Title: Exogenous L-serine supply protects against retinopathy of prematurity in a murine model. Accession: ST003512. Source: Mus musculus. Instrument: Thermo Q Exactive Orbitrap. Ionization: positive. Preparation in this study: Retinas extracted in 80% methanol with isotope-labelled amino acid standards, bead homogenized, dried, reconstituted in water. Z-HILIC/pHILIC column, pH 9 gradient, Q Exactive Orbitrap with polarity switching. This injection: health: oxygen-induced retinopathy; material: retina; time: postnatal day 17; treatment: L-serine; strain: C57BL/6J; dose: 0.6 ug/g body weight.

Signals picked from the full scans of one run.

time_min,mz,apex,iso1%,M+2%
7.07,176.091,4.8e4,-,-
7.07,145.979,4.3e4,-,-
7.07,362.085,3.6e4,-,-
7.07,88.462,2.9e4,-,-
7.07,233.092,2.7e4,-,-
7.09,173.080,9.4e4,-,-
7.09,98.984,7.7e4,-,-
7.09,144.102,7.4e4,-,-
7.09,136.600,6.4e4,-,-
7.09,137.493,6.3e4,-,-
7.09,136.037,5.7e4,-,-
7.09,335.005,5.2e4,-,-
7.09,100.648,4.0e4,-,-
7.09,328.926,3.8e4,-,-
7.09,905.839,3.0e4,-,-
7.09,214.064,3.0e4,-,-
7.09,274.080,2.7e4,-,-
7.09,123.066,2.5e4,-,-
7.11,115.063,1.4e5,-,-
7.11,160.024,7.2e4,-,-
7.11,78.359,6.1e4,-,-
7.11,123.084,6.0e4,-,-
7.11,120.065,6.0e4,-,-
7.11,133.999,4.5e4,-,-
7.11,196.983,3.7e4,-,-
7.13,146.081,1.0e5,-,-
7.13,462.165,3.8e4,-,-
7.13,186.112,3.6e4,-,-
7.13,684.052,3.2e4,-,-
7.13,69.895,3.0e4,-,-
7.15,160.030,2.8e5,-,-
7.15,239.993,2.2e5,-,-
7.15,232.089,2.0e5,-,-
7.15,114.044,1.8e5,-,-
7.15,94.040,1.8e5,-,-
7.15,86.060,1.6e5,-,-
7.15,241.991,9.3e4,-,-
7.15,120.019,7.5e4,-,-
7.15,158.991,6.2e4,-,-
7.15,84.688,5.2e4,-,-
7.15,157.263,4.0e4,-,-
7.15,574.799,3.5e4,-,-
7.15,296.062,3.3e4,-,-
7.15,190.057,3.3e4,-,-
7.15,279.581,3.0e4,-,-
7.15,115.541,2.9e4,-,-
7.15,120.048,2.7e4,-,-
7.18,234.160,1.1e5,-,-
7.18,311.039,6.5e4,-,-
7.18,212.102,5.1e4,-,-
7.18,88.460,4.8e4,-,-
7.18,148.060,4.7e4,-,-
7.18,115.539,4.0e4,-,-
7.18,78.329,3.3e4,-,-
7.18,187.156,2.8e4,-,-
7.18,69.869,2.6e4,-,-
7.20,132.065,2.6e5,-,-
7.20,147.010,1.2e5,-,-
7.20,72.045,5.5e4,-,-
7.20,84.687,5.3e4,-,-
7.20,78.360,5.0e4,-,-
7.20,69.895,4.3e4,-,-
7.20,353.842,4.0e4,-,-
7.20,100.648,3.9e4,-,-
7.20,629.056,2.8e4,-,-
7.20,303.121,2.7e4,-,-
7.20,226.459,2.7e4,-,-
7.20,187.126,2.7e4,-,-
7.22,124.087,2.5e5,-,-
7.22,215.138,9.5e4,-,-
7.22,137.133,8.2e4,-,-
7.22,78.359,5.6e4,-,-
7.22,87.268,2.7e4,-,-
7.22,78.328,2.6e4,-,-
7.22,420.331,2.6e4,-,-
7.22,151.122,2.6e4,-,-
7.27,166.046,1.9e5,11,-
7.27,237.086,4.3e4,-,-
7.27,311.147,4.1e4,-,-
7.27,239.102,3.8e4,-,-
7.27,145.979,3.7e4,-,-
7.27,164.037,3.6e4,-,-
7.27,139.046,3.2e4,-,-
7.27,170.064,2.6e4,-,-
7.27,732.552,2.5e4,-,-
7.29,120.057,2.8e5,7,5
7.29,120.104,1.8e5,-,-
7.29,326.145,9.3e4,-,-
7.29,129.078,9.3e4,-,-
7.29,119.073,5.0e4,-,-
7.29,152.107,4.8e4,-,-
7.29,144.950,4.7e4,-,-
7.29,230.138,3.7e4,-,-
7.29,170.969,3.7e4,-,-
7.29,194.103,3.6e4,-,-
7.29,178.117,3.4e4,-,-
7.29,103.075,3.1e4,-,-
7.31,107.049,1.7e5,-,-
7.31,176.070,8.3e4,-,-
7.31,110.078,7.3e4,-,-
